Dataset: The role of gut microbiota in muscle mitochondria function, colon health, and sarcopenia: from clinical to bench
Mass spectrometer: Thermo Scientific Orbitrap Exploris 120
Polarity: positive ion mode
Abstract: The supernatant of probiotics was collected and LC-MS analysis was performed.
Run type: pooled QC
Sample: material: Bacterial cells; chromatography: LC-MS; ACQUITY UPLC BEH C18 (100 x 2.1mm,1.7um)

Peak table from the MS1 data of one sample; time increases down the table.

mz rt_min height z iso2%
372.2 3.60 1.4e6 - -
588.3 3.60 1.3e6 1 -
311.1 3.60 8.9e5 1 -
675.3 3.60 5.7e5 - -
900.8 3.60 5.1e5 - -
365.1 3.61 3.1e6 - -
635.3 3.61 3.0e6 1 21
416.2 3.61 1.2e6 - -
438.2 3.61 1.1e6 - -
903.9 3.61 9.7e5 1 -
331.1 3.61 7.1e5 - -
892.9 3.61 6.7e5 1 -
1085.0 3.61 6.2e5 1 -
242.1 3.61 5.4e5 - -
900.5 3.61 5.0e5 - -
892.8 3.61 5.0e5 - -
705.3 3.61 4.6e5 - -
284.1 3.62 5.8e6 1 -
777.4 3.62 3.1e6 1 10
305.1 3.62 3.0e6 1 -
348.2 3.62 2.8e6 1 28
678.3 3.62 1.9e6 - -
429.2 3.62 1.9e6 - -
327.1 3.62 1.7e6 - -
362.2 3.62 1.3e6 - -
309.1 3.62 1.2e6 - -
903.4 3.62 1.1e6 1 -
220.1 3.62 1.1e6 - -
613.3 3.62 1.0e6 - -
547.3 3.62 9.4e5 - -
252.1 3.62 9.3e5 - -
893.1 3.62 9.1e5 - -
674.3 3.62 8.0e5 - -
370.2 3.62 7.3e5 - -
1085.5 3.62 6.8e5 - -
302.1 3.62 6.2e5 - -
700.3 3.62 6.1e5 - -
696.3 3.62 5.3e5 - -
892.4 3.62 5.0e5 - -
803.9 3.62 5.0e5 1 -
273.1 3.62 4.8e5 - -
192.1 3.62 4.8e5 - -
291.1 3.62 4.8e5 - -
343.1 3.62 4.8e5 - -
799.4 3.62 4.7e5 1 -
614.3 3.63 4.0e6 1 8
331.2 3.63 3.4e6 - -
358.2 3.63 2.6e6 - -
216.1 3.63 2.5e6 - -
853.4 3.63 1.8e6 1 -
211.1 3.63 1.7e6 - -
578.3 3.63 1.6e6 - -
451.2 3.63 1.3e6 - -
723.7 3.63 1.2e6 1 -
310.2 3.63 1.2e6 - -
496.8 3.63 1.0e6 - -
723.4 3.63 9.8e5 1 -
724.0 3.63 7.7e5 1 -
886.1 3.63 6.7e5 - -
885.8 3.63 6.6e5 - -
1084.5 3.63 5.2e5 - -
885.5 3.63 5.1e5 - -
893.5 3.63 4.7e5 - -
753.4 3.64 5.8e6 1 -
775.4 3.64 4.2e6 1 -
160.1 3.64 1.3e6 - -
876.4 3.64 1.1e6 - -
244.6 3.64 1.0e6 - -
421.2 3.64 8.3e5 - -
148.0 3.64 7.3e5 - -
556.3 3.64 6.8e5 - -
528.3 3.64 5.6e5 1 29
537.2 3.64 5.1e5 - -
297.1 3.64 5.0e5 - -
147.1 3.65 2.7e6 - -
521.2 3.65 2.6e6 1 -
499.2 3.65 1.4e6 1 -
315.2 3.65 1.2e6 - -
130.1 3.65 1.1e6 - -
180.1 3.65 1.0e6 - -
573.1 3.65 9.0e5 - -
787.4 3.65 8.7e5 1 -
506.3 3.65 7.7e5 - -
412.2 3.65 7.5e5 - -
459.2 3.65 7.1e5 - -
787.9 3.65 6.6e5 - -
776.9 3.65 6.5e5 - -
798.9 3.65 6.4e5 - -
798.4 3.65 6.0e5 - -
419.2 3.65 5.0e5 1 -
212.1 3.65 4.8e5 - -
87.0 3.66 7.1e6 - -
253.1 3.66 6.9e6 - -
361.2 3.66 2.9e6 - -
587.3 3.66 2.8e6 - -
375.2 3.66 2.4e6 - -
488.3 3.66 2.0e6 - -
304.1 3.66 1.6e6 - -
558.3 3.66 1.5e6 - -
493.2 3.66 1.5e6 - -
931.4 3.66 1.4e6 - -
414.3 3.66 1.4e6 - -
549.3 3.66 1.3e6 1 -
264.1 3.66 1.0e6 - -
155.0 3.66 9.2e5 - -
658.4 3.66 8.6e5 1 16
177.0 3.66 7.3e5 - -
424.2 3.66 6.1e5 - -
335.1 3.66 6.0e5 - -
235.1 3.66 5.9e5 - -
469.2 3.66 4.9e5 - -
229.1 3.67 6.5e6 - -
86.1 3.67 5.3e6 - -
701.3 3.67 5.1e6 1 9
345.2 3.67 3.5e6 - -
664.3 3.67 3.4e6 1 7
582.3 3.67 3.1e6 1 -
269.1 3.67 2.7e6 - -
88.0 3.67 2.4e6 - -
552.3 3.67 2.2e6 1 -
317.2 3.67 2.2e6 - -
550.1 3.67 1.4e6 - -
183.1 3.67 1.4e6 - -
486.2 3.67 1.2e6 - -
454.3 3.67 1.0e6 - -
624.4 3.67 9.7e5 - -
241.1 3.67 9.0e5 - -
1019.5 3.67 8.6e5 1 -
75.5 3.67 5.7e5 - -
712.4 3.67 5.0e5 - -
437.2 3.67 4.8e5 - -
633.3 3.67 4.7e5 - -
642.3 3.69 6.3e6 1 7
313.1 3.69 2.5e6 - -
178.1 3.69 2.4e6 - -
593.3 3.69 1.5e6 1 -
997.5 3.69 1.4e6 1 24
409.2 3.69 1.1e6 - -
600.2 3.69 1.1e6 1 -
318.1 3.70 5.2e6 1 -
182.1 3.70 4.6e6 - -
567.2 3.70 3.4e6 - -
571.3 3.70 3.3e6 1 -
187.1 3.70 2.1e6 1 -
597.3 3.70 1.7e6 1 -
411.2 3.70 1.6e6 - -
877.4 3.70 1.2e6 1 -
690.3 3.70 1.1e6 - -
205.1 3.70 8.7e5 - -
338.2 3.70 8.5e5 - -
542.3 3.70 7.7e5 - -
622.3 3.70 7.6e5 - -
311.1 3.70 6.7e5 - -
619.3 3.70 6.3e5 - -
339.1 3.70 6.1e5 - -
622.8 3.70 6.1e5 - -
196.1 3.70 5.9e5 - -
357.2 3.71 5.0e6 - -
168.1 3.71 4.8e6 1 22
516.2 3.71 4.8e6 1 -
855.5 3.71 2.6e6 1 -
231.1 3.71 2.4e6 - -
398.2 3.71 2.0e6 1 -
485.2 3.71 1.8e6 - -
545.2 3.71 1.6e6 1 -
507.2 3.71 1.4e6 - -
415.2 3.71 1.1e6 - -
626.3 3.71 9.0e5 - -
259.1 3.71 9.0e5 - -
774.4 3.71 8.6e5 - -
417.2 3.71 7.4e5 - -
833.9 3.71 6.0e5 1 -
293.1 3.71 4.7e5 - -
146.1 3.72 6.9e6 - -
423.2 3.72 2.8e6 - -
243.1 3.72 2.5e6 - -
301.1 3.72 2.1e6 - -
835.4 3.72 2.1e6 1 23
472.2 3.72 1.6e6 1 29
218.1 3.72 1.5e6 - -
661.3 3.72 1.4e6 1 -
286.2 3.72 1.1e6 - -
690.7 3.72 1.1e6 - -
112.1 3.72 9.8e5 - -
401.2 3.72 9.2e5 - -
691.0 3.72 8.0e5 - -
228.2 3.72 6.6e5 - -
1035.5 3.72 6.4e5 1 -
387.2 3.72 5.3e5 - -
683.3 3.72 5.1e5 - -
834.4 3.72 4.7e5 - -
491.2 3.73 3.7e6 1 -
190.1 3.73 2.7e6 1 -
570.3 3.73 2.5e6 - -
676.8 3.73 2.1e6 1 -
925.6 3.73 1.7e6 - -
592.3 3.73 1.4e6 - -
568.3 3.73 1.3e6 - -
613.1 3.73 1.3e6 - -
650.4 3.73 8.0e5 - -
225.1 3.73 7.5e5 - -
1035.0 3.73 6.9e5 1 -
445.2 3.73 5.7e5 - -
557.3 3.73 5.3e5 - -
428.3 3.74 5.5e6 1 -
173.1 3.74 3.2e6 - -
388.2 3.74 1.8e6 - -
450.3 3.74 1.8e6 - -
230.1 3.74 1.8e6 - -
282.1 3.74 1.7e6 - -
227.1 3.74 1.6e6 - -
677.3 3.74 1.5e6 - -
402.3 3.74 1.3e6 - -
346.2 3.74 1.1e6 - -
691.4 3.74 1.0e6 1 -
373.2 3.74 9.3e5 - -
458.2 3.74 6.8e5 - -
432.2 3.74 6.4e5 - -
519.2 3.74 6.3e5 - -
890.4 3.74 5.8e5 - -
773.4 3.74 5.2e5 - -
724.3 3.75 3.2e6 1 -
869.4 3.75 2.9e6 1 12
691.9 3.75 8.0e5 - -
503.3 3.75 7.2e5 - -
770.3 3.75 6.3e5 - -
283.1 3.75 5.7e5 - -
847.4 3.75 5.3e5 - -
864.4 3.75 4.8e5 - -
321.1 3.76 4.8e6 - -
624.2 3.76 2.4e6 - -
602.3 3.76 2.3e6 1 -
328.1 3.76 2.2e6 - -
590.1 3.76 1.9e6 - -
83.2 3.76 1.6e6 - -
330.1 3.76 1.6e6 - -
215.1 3.76 1.2e6 - -
463.2 3.76 1.1e6 - -
574.2 3.76 1.1e6 - -
556.3 3.76 1.0e6 - -
278.2 3.76 9.0e5 - -
72.1 3.76 8.3e5 - -
223.6 3.76 8.1e5 - -
548.3 3.76 6.4e5 - -
555.3 3.76 6.4e5 - -
522.2 3.76 6.1e5 - -
648.3 3.76 5.8e5 - -
614.4 3.76 5.4e5 - -
83.3 3.76 5.4e5 - -
552.2 3.77 3.8e6 1 -
118.1 3.77 3.3e6 - -
659.3 3.77 1.1e6 1 -
374.7 3.77 7.6e5 - -
632.8 3.77 6.5e5 - -
421.2 3.77 4.8e5 - -
698.3 3.79 5.0e6 1 -
613.3 3.79 7.8e5 - -
703.3 3.79 5.6e5 1 -
416.3 3.79 5.2e5 - -
601.3 3.80 6.8e6 - -
104.1 3.80 4.1e6 - -
296.1 3.80 3.1e6 - -
334.2 3.80 3.1e6 - -
622.2 3.80 1.9e6 1 -
358.2 3.80 1.8e6 - -
537.2 3.80 1.3e6 - -
645.3 3.80 1.1e6 - -
885.4 3.80 9.7e5 1 -
184.1 3.80 9.2e5 - -
269.0 3.80 8.0e5 - -
125.0 3.80 7.5e5 - -
734.9 3.80 5.6e5 - -
369.1 3.80 4.9e5 - -
641.8 3.81 6.9e6 1 -
642.3 3.81 4.4e6 1 -
543.3 3.81 2.3e6 1 -
680.0 3.81 2.0e6 - -
471.2 3.81 1.4e6 - -
1030.0 3.81 5.3e5 1 -
176.1 3.82 6.5e6 - -
189.1 3.82 5.4e6 - -
159.1 3.82 4.2e6 - -
1019.5 3.82 3.4e6 1 -
1019.0 3.82 2.9e6 1 -
499.3 3.82 2.7e6 1 -
403.2 3.82 1.3e6 - -
926.5 3.82 1.3e6 1 -
679.7 3.82 1.2e6 1 -
926.0 3.82 1.0e6 1 -
547.3 3.82 8.3e5 - -
299.0 3.82 7.8e5 - -
620.3 3.82 5.8e5 - -
1030.5 3.82 5.0e5 - -
325.1 3.83 6.1e6 1 6
347.2 3.83 5.6e6 - -
317.2 3.83 4.2e6 - -
718.4 3.83 3.3e6 1 -
384.2 3.83 2.3e6 - -
436.2 3.83 2.2e6 - -
507.2 3.83 2.1e6 1 -
435.2 3.83 1.9e6 - -
767.4 3.83 1.8e6 1 -
707.2 3.83 1.5e6 1 -
145.0 3.83 1.0e6 - -
444.3 3.83 8.0e5 - -
302.2 3.83 7.8e5 - -
488.3 3.83 7.2e5 - -
1056.6 3.83 6.8e5 - -
270.2 3.84 5.2e6 - -
342.1 3.84 2.1e6 - -
198.1 3.84 1.8e6 - -
804.4 3.84 1.5e6 1 -
475.2 3.84 1.4e6 - -
457.3 3.84 1.2e6 - -
238.0 3.84 9.5e5 - -
600.2 3.84 9.1e5 - -
837.4 3.84 8.8e5 1 -
780.5 3.84 8.5e5 1 -
972.4 3.84 8.4e5 - -
595.3 3.84 8.0e5 - -
671.3 3.84 6.9e5 - -
714.3 3.84 6.5e5 - -
551.2 3.84 6.4e5 - -
307.1 3.84 6.0e5 - -
370.2 3.84 5.2e5 - -
489.2 3.85 5.1e6 - -
630.3 3.85 4.7e6 1 -
234.1 3.85 4.0e6 - -
490.2 3.85 3.0e6 1 -
303.2 3.85 3.0e6 - -
450.3 3.85 2.9e6 - -
304.2 3.85 2.8e6 - -
252.1 3.85 2.5e6 - -
331.2 3.85 2.4e6 - -
409.2 3.85 2.2e6 1 -
154.1 3.85 1.8e6 - -
406.1 3.85 1.7e6 1 -
203.1 3.85 1.7e6 - -
310.2 3.85 1.1e6 - -
456.2 3.85 9.2e5 - -
503.2 3.85 9.0e5 - -
400.3 3.85 8.7e5 - -
687.4 3.85 7.8e5 - -
381.1 3.85 7.8e5 - -
405.2 3.85 7.4e5 - -
652.3 3.85 7.3e5 - -
187.1 3.85 6.0e5 - -
1054.5 3.85 5.8e5 - -
898.5 3.85 5.7e5 - -
535.8 3.85 4.9e5 - -
517.3 3.86 4.0e6 1 -
290.1 3.86 3.4e6 1 -
431.2 3.86 2.8e6 - -
821.4 3.86 2.1e6 1 -
374.2 3.86 1.9e6 - -
529.3 3.86 1.8e6 - -
391.2 3.86 1.1e6 1 -
816.9 3.86 9.5e5 - -
817.4 3.86 9.3e5 1 -
323.1 3.86 8.9e5 - -
482.3 3.86 7.2e5 - -
890.4 3.86 7.1e5 1 -
1054.0 3.86 7.0e5 1 -
597.8 3.86 6.6e5 - -
698.8 3.86 6.3e5 - -
825.9 3.86 6.2e5 - -
373.2 3.86 5.9e5 - -
828.4 3.86 5.6e5 - -
426.2 3.86 5.4e5 - -
827.9 3.86 5.2e5 - -
242.1 3.87 4.1e6 - -
388.3 3.87 2.5e6 - -
590.3 3.87 1.9e6 - -
590.8 3.87 1.4e6 - -
471.3 3.87 1.4e6 - -
295.1 3.87 1.3e6 - -
268.1 3.87 1.2e6 - -
240.1 3.87 7.6e5 - -
825.4 3.87 7.6e5 1 -
245.1 3.87 7.3e5 - -
585.3 3.87 7.1e5 - -
677.3 3.87 6.1e5 1 -
266.1 3.87 5.1e5 - -
763.3 3.89 5.0e6 1 11
257.1 3.89 1.5e6 - -
553.8 3.89 1.2e6 1 -
545.3 3.89 8.7e5 - -
647.0 3.89 7.9e5 - -
309.1 3.89 7.8e5 - -
205.1 3.89 7.5e5 - -
586.3 3.89 6.9e5 - -
285.1 3.89 6.8e5 - -
770.4 3.89 6.4e5 1 -
371.2 3.89 5.0e5 - -
665.3 3.89 4.9e5 - -
88.0 3.90 5.5e6 - -
226.1 3.90 3.4e6 - -
116.0 3.90 3.0e6 - -
74.0 3.90 1.6e6 - -
589.3 3.90 1.5e6 - -
